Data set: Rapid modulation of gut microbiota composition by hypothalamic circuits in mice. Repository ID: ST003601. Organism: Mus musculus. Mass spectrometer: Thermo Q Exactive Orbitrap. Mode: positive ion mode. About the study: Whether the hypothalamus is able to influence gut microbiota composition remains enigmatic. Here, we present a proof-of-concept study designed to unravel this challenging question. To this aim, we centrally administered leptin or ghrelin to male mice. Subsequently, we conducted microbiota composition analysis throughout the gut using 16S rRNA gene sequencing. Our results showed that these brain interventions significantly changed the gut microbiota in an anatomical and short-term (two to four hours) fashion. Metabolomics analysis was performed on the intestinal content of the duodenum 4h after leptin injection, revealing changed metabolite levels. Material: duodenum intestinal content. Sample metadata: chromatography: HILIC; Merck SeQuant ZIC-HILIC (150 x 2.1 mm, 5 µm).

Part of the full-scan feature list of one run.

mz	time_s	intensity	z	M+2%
138.0430	268	8.4e5	1	-
344.3158	268	6.8e5	1	-
310.1647	268	5.2e5	-	-
496.2726	268	4.9e5	1	-
176.1646	268	4.4e5	-	-
514.2837	268	4.0e5	1	-
136.1122	268	1.7e5	-	-
189.1023	268	1.5e5	-	-
432.3838	268	1.4e5	1	-
125.1074	268	9.2e4	-	-
168.0842	268	8.1e4	-	-
258.2063	268	6.2e4	-	-
373.2083	268	5.8e4	-	-
132.8258	268	4.7e4	-	-
636.3426	272	1.6e6	1	11
178.0724	272	7.1e5	-	-
137.0503	272	5.2e5	-	-
137.0394	272	3.4e5	-	-
83.0806	272	2.1e5	-	-
290.1346	272	1.6e5	-	-
137.0378	272	1.6e5	-	-
503.3164	272	1.4e5	1	-
137.0359	272	1.4e5	-	-
229.1698	272	1.1e5	-	-
192.1384	272	1.1e5	-	-
531.2681	272	8.8e4	-	-
158.1539	272	7.5e4	-	-
140.1070	272	5.2e4	-	-
160.0618	272	4.6e4	-	-
534.3093	275	1.3e6	1	-
273.0842	275	1.1e6	1	-
259.2016	275	7.6e5	-	-
60.0447	275	3.8e5	-	-
134.0603	275	3.5e5	-	-
156.1384	275	2.6e5	-	-
516.3186	275	2.2e5	-	-
634.3268	275	2.2e5	-	-
653.3206	275	2.0e5	-	-
154.0723	275	1.7e5	-	-
161.1073	275	1.2e5	-	-
